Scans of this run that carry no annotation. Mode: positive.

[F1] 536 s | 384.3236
168.001 [31] 169.007 [21] 183.130 [15] 189.156 [14] 199.972 [13] 203.178 [13] 219.175 [28] 252.976 [13] 264.164 [14] 288.254 [14] 304.265 [44] 305.273 [21] 307.216 [16] 313.193 [16] 327.186 [13] 366.313 [14] 382.237 [14] 384.329 [100]

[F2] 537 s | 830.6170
229.145 [10] 229.181 [7] 295.061 [8] 311.294 [100] 312.298 [8] 315.060 [8] 358.225 [8] 413.220 [14] 414.222 [11] 535.470 [19] 576.511 [7] 641.354 [68] 642.354 [30] 659.355 [11] 660.364 [7] 779.557 [8] 813.500 [26] 814.514 [10]

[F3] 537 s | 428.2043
176.065 [12] 179.090 [31] 193.097 [12] 215.149 [12] 217.191 [15] 221.132 [42] 223.118 [10] 235.109 [14] 269.183 [11] 280.257 [12] 299.180 [18] 324.139 [100] 325.146 [28] 326.146 [14] 350.161 [29] 362.346 [13] 426.411 [12] 428.203 [20]

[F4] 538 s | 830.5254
211.145 [4] 299.255 [5] 311.297 [13] 357.189 [8] 413.216 [11] 414.224 [5] 457.283 [15] 535.480 [5] 536.481 [5] 585.334 [7] 641.351 [53] 642.356 [22] 643.358 [14] 659.368 [22] 660.372 [9] 813.501 [100] 814.498 [27] 815.510 [10]

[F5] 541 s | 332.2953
179.091 [13] 180.051 [10] 200.844 [5] 203.958 [11] 222.115 [8] 248.211 [7] 251.224 [10] 256.186 [11] 276.193 [5] 306.127 [8] 332.296 [100]

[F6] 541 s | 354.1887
181.086 [1] 189.160 [1] 200.967 [1] 213.189 [2] 218.164 [2] 228.049 [35] 229.051 [5] 242.102 [1] 267.840 [2] 268.076 [11] 269.086 [7] 279.138 [2] 282.098 [2] 283.097 [1] 297.119 [1] 297.184 [2] 322.218 [1] 354.187 [100]

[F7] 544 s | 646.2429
361.973 [9] 438.174 [100] 439.176 [28] 440.176 [10] 646.244 [18]

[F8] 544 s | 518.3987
191.142 [26] 217.162 [17] 239.139 [27] 241.124 [8] 247.209 [55] 251.048 [25] 259.211 [8] 277.216 [10] 295.206 [100] 296.208 [27] 297.190 [10] 311.196 [5] 311.291 [17] 351.269 [8] 353.242 [6] 377.098 [9] 377.184 [8] 417.191 [8]

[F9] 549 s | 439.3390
209.154 [5] 217.102 [8] 231.205 [9] 233.155 [6] 245.227 [6] 256.264 [14] 268.201 [5] 273.189 [5] 286.061 [5] 296.341 [5] 299.272 [5] 313.291 [6] 326.152 [5] 338.347 [9] 357.098 [6] 436.321 [7] 437.176 [5] 439.336 [100]

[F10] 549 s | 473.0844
167.993 [38] 169.988 [7] 179.995 [9] 189.122 [4] 191.132 [4] 191.994 [4] 220.139 [5] 222.003 [11] 246.190 [5] 256.269 [4] 278.102 [11] 288.087 [12] 291.263 [4] 306.097 [100] 307.099 [11] 308.093 [10] 471.362 [4] 471.486 [5]

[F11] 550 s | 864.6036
308.258 [54] 309.261 [6] 320.259 [19] 321.260 [6] 350.275 [9] 368.280 [59] 369.281 [15] 386.289 [100] 387.294 [18] 388.294 [6] 548.344 [29] 549.341 [7]

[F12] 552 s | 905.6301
186.074 [36] 204.089 [100] 205.092 [9] 264.107 [9] 285.148 [11] 306.038 [13] 308.255 [22] 309.258 [10] 327.095 [13] 368.284 [17] 386.293 [93] 387.292 [29] 388.305 [9] 478.242 [11] 589.386 [16] 590.363 [15] 735.319 [10] 845.521 [10]

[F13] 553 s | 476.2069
197.101 [19] 209.142 [17] 239.143 [43] 260.020 [27] 261.018 [15] 262.018 [31] 282.188 [16] 289.217 [16] 294.189 [17] 321.182 [15] 338.183 [19] 364.082 [53] 364.361 [37] 372.139 [19] 420.147 [100] 422.159 [20] 448.223 [18] 476.211 [56]

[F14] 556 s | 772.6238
173.133 [52] 174.135 [23] 184.074 [11] 185.133 [20] 255.211 [45] 256.217 [7] 265.253 [6] 303.307 [17] 321.316 [22] 338.344 [100] 339.342 [31] 364.360 [8] 407.336 [7] 413.257 [9] 428.251 [7] 457.269 [7] 463.419 [7] 543.435 [6]

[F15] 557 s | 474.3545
173.136 [3] 184.024 [3] 186.031 [3] 187.129 [3] 197.080 [4] 198.042 [4] 200.095 [3] 306.099 [3] 306.192 [3] 307.225 [3] 320.223 [4] 332.333 [3] 362.231 [34] 363.235 [12] 420.151 [4] 429.278 [3] 457.276 [3] 474.352 [100]

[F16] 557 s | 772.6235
173.133 [29] 184.081 [16] 185.135 [13] 195.000 [9] 210.980 [7] 240.919 [7] 246.088 [9] 319.118 [7] 321.311 [7] 338.342 [54] 339.347 [13] 340.326 [6] 366.360 [7] 407.333 [7] 410.338 [10] 413.265 [100] 414.273 [7] 437.375 [7]

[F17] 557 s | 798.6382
301.134 [4] 364.357 [100] 365.358 [18] 366.363 [4] 413.266 [31]

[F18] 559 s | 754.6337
364.357 [100] 365.361 [23] 393.296 [18] 394.298 [4] 413.266 [5] 414.270 [3] 563.504 [4] 751.467 [4]

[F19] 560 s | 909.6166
186.080 [6] 198.054 [47] 199.057 [8] 200.055 [4] 248.034 [9] 263.081 [4] 266.042 [17] 268.048 [4] 281.096 [5] 284.054 [43] 305.089 [29] 307.092 [5] 323.102 [75] 341.111 [100] 342.111 [7] 364.358 [5] 589.498 [4] 906.800 [4]

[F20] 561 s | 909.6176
198.054 [36] 206.027 [4] 248.031 [21] 249.032 [3] 263.079 [6] 266.044 [26] 284.051 [45] 305.088 [19] 306.035 [4] 323.101 [100] 323.149 [4] 325.110 [5] 341.111 [78] 342.120 [7] 364.355 [4] 521.367 [4] 907.550 [4]

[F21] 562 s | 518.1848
167.991 [7] 179.050 [13] 182.012 [8] 207.048 [16] 249.091 [12] 249.149 [15] 251.047 [67] 252.049 [8] 263.106 [8] 377.182 [17] 378.193 [8] 406.057 [14] 462.125 [15] 464.129 [8] 515.451 [8] 515.533 [8] 516.464 [8] 518.186 [100]

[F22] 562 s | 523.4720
181.047 [17] 181.101 [31] 199.156 [22] 202.961 [25] 213.055 [19] 232.065 [20] 251.050 [100] 251.238 [21] 252.043 [27] 345.141 [25] 354.103 [27] 355.109 [29] 361.259 [18] 377.180 [32] 378.183 [19] 504.280 [19] 520.489 [41] 521.362 [18]

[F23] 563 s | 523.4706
168.006 [11] 203.122 [10] 237.184 [13] 238.216 [15] 251.045 [95] 251.124 [12] 252.048 [11] 257.225 [13] 258.156 [11] 262.031 [12] 314.077 [15] 354.100 [12] 356.114 [100] 357.119 [24] 377.189 [18] 378.194 [21] 408.275 [13] 464.113 [11]

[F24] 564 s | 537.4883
167.992 [31] 168.993 [11] 175.113 [58] 191.148 [9] 204.086 [12] 205.096 [10] 226.099 [39] 242.131 [11] 259.075 [16] 267.002 [12] 282.281 [14] 299.064 [14] 315.146 [27] 316.145 [13] 371.203 [100] 372.205 [38] 409.231 [10] 411.211 [9]

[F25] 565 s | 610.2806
189.127 [3] 217.159 [7] 281.152 [6] 295.205 [100] 296.210 [19] 356.114 [11] 357.117 [3] 443.292 [6] 554.219 [5] 610.281 [16]

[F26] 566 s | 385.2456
196.102 [3] 273.120 [100] 274.123 [13] 385.247 [27]

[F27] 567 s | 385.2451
187.150 [5] 188.101 [5] 213.164 [6] 235.238 [6] 247.240 [4] 257.896 [6] 260.239 [5] 261.176 [5] 262.035 [6] 273.121 [100] 273.165 [6] 274.124 [31] 275.124 [11] 275.976 [5] 285.239 [4] 302.252 [5] 383.341 [4] 385.246 [39]

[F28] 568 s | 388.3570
179.176 [17] 187.150 [10] 202.123 [12] 203.179 [13] 222.184 [10] 255.237 [14] 273.251 [11] 274.118 [18] 282.925 [13] 284.300 [25] 285.068 [15] 291.080 [10] 292.188 [12] 302.290 [13] 306.290 [15] 351.804 [11] 386.339 [28] 388.361 [100]

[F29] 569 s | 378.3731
167.993 [10] 168.995 [7] 177.168 [9] 178.167 [7] 187.111 [11] 196.179 [12] 203.180 [11] 207.010 [12] 219.215 [11] 226.215 [9] 238.219 [8] 261.257 [36] 296.291 [39] 299.298 [7] 320.151 [7] 376.231 [13] 376.378 [9] 378.370 [100]

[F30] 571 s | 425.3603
191.141 [10] 198.186 [2] 227.171 [3] 243.097 [3] 258.121 [5] 260.023 [9] 260.072 [3] 260.154 [3] 299.167 [8] 300.046 [3] 312.243 [3] 314.189 [20] 315.190 [9] 316.082 [18] 343.181 [3] 370.251 [3] 372.146 [8] 425.360 [100]

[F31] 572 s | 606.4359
189.126 [5] 216.141 [5] 219.140 [6] 235.132 [8] 258.153 [12] 259.150 [5] 276.161 [35] 304.156 [9] 305.153 [5] 322.163 [100] 323.166 [15] 364.246 [7] 430.316 [9] 434.286 [28] 435.292 [11] 465.314 [5] 494.309 [8] 606.432 [18]

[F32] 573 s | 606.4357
175.112 [4] 235.132 [7] 258.150 [7] 262.142 [5] 276.159 [44] 277.165 [7] 304.155 [17] 305.169 [5] 322.164 [100] 323.169 [17] 388.282 [4] 416.280 [7] 431.328 [4] 434.288 [29] 435.291 [11] 494.300 [4] 546.406 [5] 606.435 [13]

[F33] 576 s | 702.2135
223.064 [29] 225.043 [21] 267.000 [7] 281.050 [12] 285.009 [24] 299.061 [43] 300.064 [10] 341.018 [17] 355.070 [100] 356.070 [32] 357.070 [20] 359.028 [50] 360.029 [15] 361.026 [8] 371.102 [12] 373.080 [9] 429.088 [18] 430.086 [7]

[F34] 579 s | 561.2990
185.098 [9] 219.207 [13] 247.206 [84] 248.207 [10] 251.043 [14] 266.247 [8] 278.245 [8] 282.276 [30] 295.209 [100] 296.211 [17] 297.213 [10] 310.310 [43] 312.238 [18] 356.114 [8] 387.205 [9] 394.315 [70] 395.311 [17] 559.420 [9]

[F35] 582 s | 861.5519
415.175 [100] 416.178 [31] 471.235 [64] 472.244 [15] 473.249 [4] 527.299 [60] 528.305 [24] 563.226 [19] 564.229 [8] 581.238 [9] 583.366 [5] 619.288 [18] 620.289 [5] 675.351 [21] 731.411 [15] 732.411 [6] 859.540 [6] 861.549 [17]

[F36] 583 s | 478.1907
169.012 [10] 181.103 [34] 196.996 [11] 199.964 [33] 200.972 [9] 209.102 [12] 218.197 [11] 284.299 [35] 285.296 [16] 293.193 [27] 311.203 [13] 366.372 [100] 367.378 [32] 368.376 [13] 369.810 [10] 443.137 [11] 460.293 [11] 476.428 [12]

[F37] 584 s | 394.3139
167.993 [6] 169.158 [4] 181.155 [6] 194.187 [4] 211.820 [4] 219.212 [5] 237.221 [6] 254.259 [4] 275.273 [17] 276.281 [6] 293.278 [7] 294.285 [4] 310.312 [8] 310.349 [5] 311.316 [6] 312.317 [5] 392.332 [5] 392.388 [100]

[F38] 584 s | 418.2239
167.995 [100] 168.995 [20] 169.990 [21] 181.130 [12] 224.018 [11] 252.984 [13] 267.173 [12] 285.302 [12] 313.199 [11] 335.131 [11] 337.350 [15] 338.210 [13] 369.840 [11] 387.292 [10] 415.407 [25] 416.345 [18] 416.414 [15] 418.226 [58]

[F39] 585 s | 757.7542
199.965 [4] 284.296 [11] 366.373 [94] 367.375 [20] 392.388 [100] 393.390 [31]

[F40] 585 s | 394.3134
191.180 [4] 198.184 [6] 219.210 [5] 237.215 [3] 240.228 [6] 268.263 [4] 275.273 [6] 276.275 [5] 293.289 [9] 294.296 [3] 310.308 [17] 311.315 [9] 392.388 [100]

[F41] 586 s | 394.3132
167.997 [6] 191.175 [6] 200.971 [9] 210.196 [7] 226.123 [6] 226.217 [5] 236.156 [5] 237.954 [5] 240.233 [6] 241.230 [5] 251.238 [5] 275.272 [21] 293.285 [16] 309.289 [5] 310.315 [23] 311.313 [10] 392.210 [5] 392.388 [100]

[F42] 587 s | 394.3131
167.997 [6] 181.156 [9] 182.153 [6] 199.964 [16] 205.192 [10] 212.027 [4] 220.218 [6] 228.186 [5] 252.230 [8] 275.270 [11] 276.275 [10] 280.190 [5] 293.288 [19] 310.315 [21] 312.324 [7] 378.331 [5] 392.324 [6] 392.388 [100]

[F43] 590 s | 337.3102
224.126 [3] 238.254 [5] 256.263 [100] 257.268 [4] 320.336 [3]

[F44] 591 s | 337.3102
175.149 [3] 224.134 [6] 225.125 [4] 254.076 [3] 256.263 [100] 257.268 [15] 335.313 [5]

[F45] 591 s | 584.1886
185.098 [7] 231.095 [5] 245.113 [25] 245.155 [3] 264.118 [4] 282.187 [22] 282.283 [3] 283.194 [5] 326.303 [4] 331.136 [4] 335.126 [32] 336.128 [5] 337.140 [7] 415.259 [6] 417.203 [100] 418.205 [32] 419.196 [19] 537.352 [3]

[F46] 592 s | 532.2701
195.125 [7] 197.096 [20] 225.124 [9] 239.145 [59] 240.142 [8] 260.024 [20] 295.213 [7] 316.084 [43] 319.081 [7] 390.191 [9] 420.156 [12] 476.206 [31] 477.206 [18] 529.283 [7] 530.341 [32] 530.391 [10] 530.475 [8] 532.272 [100]

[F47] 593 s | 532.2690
183.118 [15] 239.145 [59] 251.044 [19] 260.026 [30] 305.248 [17] 307.107 [27] 316.081 [41] 364.321 [23] 391.198 [15] 398.167 [16] 476.204 [71] 477.207 [28] 478.207 [30] 515.582 [19] 529.428 [16] 530.339 [100] 530.525 [17] 532.270 [91]

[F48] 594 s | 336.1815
167.993 [53] 168.050 [3] 169.993 [10] 218.873 [5] 224.130 [4] 245.237 [5] 256.266 [100] 257.269 [10] 334.264 [5] 334.311 [7] 336.176 [11]

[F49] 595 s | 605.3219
170.971 [34] 171.980 [10] 181.045 [100] 181.994 [7] 183.039 [13] 192.147 [7] 194.929 [13] 213.016 [36] 221.110 [12] 249.106 [9] 308.294 [7] 352.267 [7] 421.183 [7] 548.389 [9] 602.433 [13] 603.410 [14] 603.445 [26] 603.539 [8]

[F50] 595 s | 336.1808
167.993 [24] 169.988 [8] 179.151 [4] 195.095 [4] 199.102 [6] 213.071 [4] 224.126 [7] 232.059 [6] 256.264 [100] 257.259 [4] 258.103 [5] 258.858 [4] 270.275 [4] 334.239 [14] 334.334 [5] 336.178 [7]

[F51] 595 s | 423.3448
189.007 [8] 191.075 [12] 211.209 [9] 241.092 [8] 262.212 [9] 269.191 [10] 297.156 [15] 338.245 [18] 339.242 [40] 353.208 [38] 354.220 [13] 368.242 [25] 369.239 [29] 377.196 [9] 420.300 [10] 421.329 [18] 421.396 [10] 423.344 [100]

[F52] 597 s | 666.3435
189.126 [3] 219.176 [6] 247.203 [6] 273.220 [4] 337.213 [3] 351.268 [100] 352.271 [32] 353.272 [5] 356.114 [14] 357.111 [7] 443.296 [4] 499.356 [11] 500.363 [6] 610.288 [9] 611.287 [4] 666.342 [33]

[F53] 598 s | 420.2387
167.994 [100] 168.022 [12] 169.001 [14] 169.990 [24] 177.166 [9] 190.040 [7] 210.113 [9] 232.928 [7] 248.219 [7] 260.063 [7] 269.204 [7] 283.267 [17] 285.261 [9] 338.252 [12] 346.242 [7] 369.346 [9] 418.395 [7] 420.244 [56]

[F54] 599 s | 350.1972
167.995 [100] 168.072 [3] 168.993 [23] 169.991 [25] 249.104 [4] 270.278 [9] 288.150 [4] 350.199 [62]

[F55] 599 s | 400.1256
166.986 [31] 167.993 [11] 168.980 [14] 199.966 [16] 200.968 [18] 201.959 [51] 203.958 [8] 204.138 [11] 231.939 [42] 233.933 [10] 257.189 [6] 260.203 [18] 284.197 [8] 299.230 [7] 339.059 [5] 342.286 [6] 397.358 [6] 398.341 [100]

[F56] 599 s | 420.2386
167.994 [100] 168.035 [19] 183.115 [17] 192.185 [20] 214.924 [17] 217.199 [24] 232.937 [14] 283.168 [16] 283.270 [17] 305.223 [14] 315.799 [16] 365.091 [14] 371.376 [14] 404.237 [23] 405.342 [15] 418.311 [28] 418.405 [19] 420.242 [92]

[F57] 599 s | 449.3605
207.084 [19] 209.116 [12] 221.142 [9] 233.224 [9] 240.047 [9] 247.204 [12] 252.069 [13] 256.128 [11] 260.042 [10] 267.258 [11] 269.193 [11] 310.280 [10] 315.305 [10] 324.149 [9] 420.344 [10] 446.347 [18] 447.284 [12] 449.363 [100]

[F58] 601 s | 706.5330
225.220 [9] 299.258 [25] 313.290 [12] 327.286 [9] 438.287 [14] 523.468 [10] 535.467 [13] 537.483 [21] 538.495 [13] 544.226 [24] 551.503 [100] 552.506 [33] 553.516 [10] 563.497 [14] 565.523 [17] 589.529 [11] 594.402 [14] 646.461 [11]

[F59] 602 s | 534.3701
187.082 [7] 223.118 [6] 229.152 [6] 251.048 [35] 265.061 [40] 266.066 [11] 282.279 [14] 316.084 [7] 317.087 [10] 365.181 [7] 391.202 [100] 392.210 [11] 393.201 [7] 454.280 [15] 465.299 [6] 517.341 [56] 518.357 [6] 532.482 [16]

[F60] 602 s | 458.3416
220.112 [100] 221.114 [17] 314.286 [4] 458.341 [10]

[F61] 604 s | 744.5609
168.061 [7] 186.078 [35] 195.002 [53] 197.013 [6] 204.087 [7] 241.068 [14] 299.263 [10] 300.257 [7] 410.290 [21] 428.301 [100] 429.302 [27] 447.250 [6] 551.499 [32] 552.512 [32] 553.510 [22] 633.428 [15] 741.502 [37] 742.507 [29]

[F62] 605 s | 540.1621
188.049 [3] 207.010 [4] 221.019 [5] 257.113 [4] 274.067 [3] 282.281 [13] 283.294 [3] 291.099 [100] 292.101 [16] 293.095 [10] 341.219 [3] 373.176 [39] 374.179 [16] 375.195 [3] 538.500 [4]

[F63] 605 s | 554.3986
191.143 [20] 192.145 [4] 217.070 [1] 269.189 [1] 272.019 [1] 282.278 [1] 295.208 [1] 299.062 [1] 303.018 [1] 307.269 [1] 355.077 [1] 357.213 [1] 394.277 [1] 416.259 [1] 472.322 [6] 473.328 [2] 552.461 [1] 554.399 [100]

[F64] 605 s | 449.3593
168.001 [4] 193.139 [4] 204.174 [3] 224.022 [8] 224.146 [5] 228.240 [4] 245.229 [5] 265.278 [4] 337.234 [10] 365.228 [3] 390.381 [3] 421.158 [3] 432.400 [6] 446.303 [4] 446.372 [6] 447.133 [4] 447.367 [19] 449.363 [100]

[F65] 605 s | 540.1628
188.046 [4] 207.006 [4] 207.195 [6] 282.282 [17] 283.288 [8] 285.223 [4] 291.099 [100] 292.095 [15] 318.185 [4] 341.200 [9] 372.257 [4] 373.178 [61] 374.173 [11] 375.177 [10] 411.147 [4] 473.200 [4] 537.501 [5] 538.414 [4]

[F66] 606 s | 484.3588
185.123 [6] 203.132 [5] 207.115 [18] 220.112 [100] 221.122 [21] 227.052 [3] 255.228 [4] 265.196 [4] 301.297 [4] 311.261 [4] 318.086 [4] 340.299 [6] 404.224 [4] 419.427 [4] 452.415 [8] 454.430 [3] 482.432 [4] 484.361 [12]

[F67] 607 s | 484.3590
175.018 [5] 176.137 [4] 185.113 [4] 189.087 [4] 189.162 [4] 201.961 [4] 207.117 [14] 208.120 [6] 220.113 [100] 221.115 [21] 233.117 [6] 241.104 [4] 246.095 [6] 254.243 [4] 260.204 [6] 358.971 [4] 452.410 [5] 484.352 [11]

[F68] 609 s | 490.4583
182.190 [8] 183.192 [3] 252.233 [15] 282.276 [6] 284.294 [100] 285.297 [22] 364.356 [64] 365.358 [20] 420.418 [59] 421.421 [16] 490.457 [11]

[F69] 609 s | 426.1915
167.992 [8] 182.008 [7] 187.162 [8] 189.134 [9] 199.151 [9] 203.138 [12] 239.103 [7] 260.089 [8] 300.050 [8] 314.066 [50] 315.067 [8] 356.111 [82] 357.115 [11] 359.111 [8] 370.127 [34] 424.302 [10] 424.375 [10] 426.190 [100]

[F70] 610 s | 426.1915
179.046 [11] 185.123 [12] 233.154 [11] 284.101 [11] 314.068 [95] 315.063 [10] 346.139 [10] 356.115 [100] 356.234 [13] 357.113 [24] 366.218 [12] 368.386 [12] 368.800 [12] 370.129 [53] 386.154 [15] 424.322 [57] 424.435 [15] 426.189 [51]

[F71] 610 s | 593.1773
314.067 [6] 356.112 [8] 370.128 [8] 426.191 [100] 427.195 [24] 428.190 [12]

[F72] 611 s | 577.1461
187.112 [30] 201.164 [4] 215.179 [8] 229.160 [3] 243.175 [31] 244.177 [4] 261.132 [4] 354.097 [16] 355.103 [4] 382.165 [7] 410.160 [100] 411.165 [23] 412.159 [9] 577.147 [6]

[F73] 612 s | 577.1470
187.112 [38] 188.114 [4] 201.164 [4] 215.180 [8] 229.159 [3] 243.175 [33] 244.178 [5] 261.132 [7] 354.098 [17] 355.102 [5] 382.166 [9] 410.161 [100] 411.164 [31] 412.159 [9] 577.147 [7]

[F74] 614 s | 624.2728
170.967 [4] 188.982 [5] 239.052 [5] 284.924 [3] 305.084 [7] 345.161 [5] 361.138 [23] 362.142 [3] 380.057 [3] 417.201 [14] 512.148 [25] 513.150 [8] 514.140 [3] 568.210 [74] 569.209 [22] 570.214 [9] 622.034 [4] 624.271 [100]

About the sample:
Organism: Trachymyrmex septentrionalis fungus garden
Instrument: maXis
Method: C18 reversed phase, ESI, maXis Q-TOF
Extract: dichloromethane/methanol
Material: fungus garden
Study: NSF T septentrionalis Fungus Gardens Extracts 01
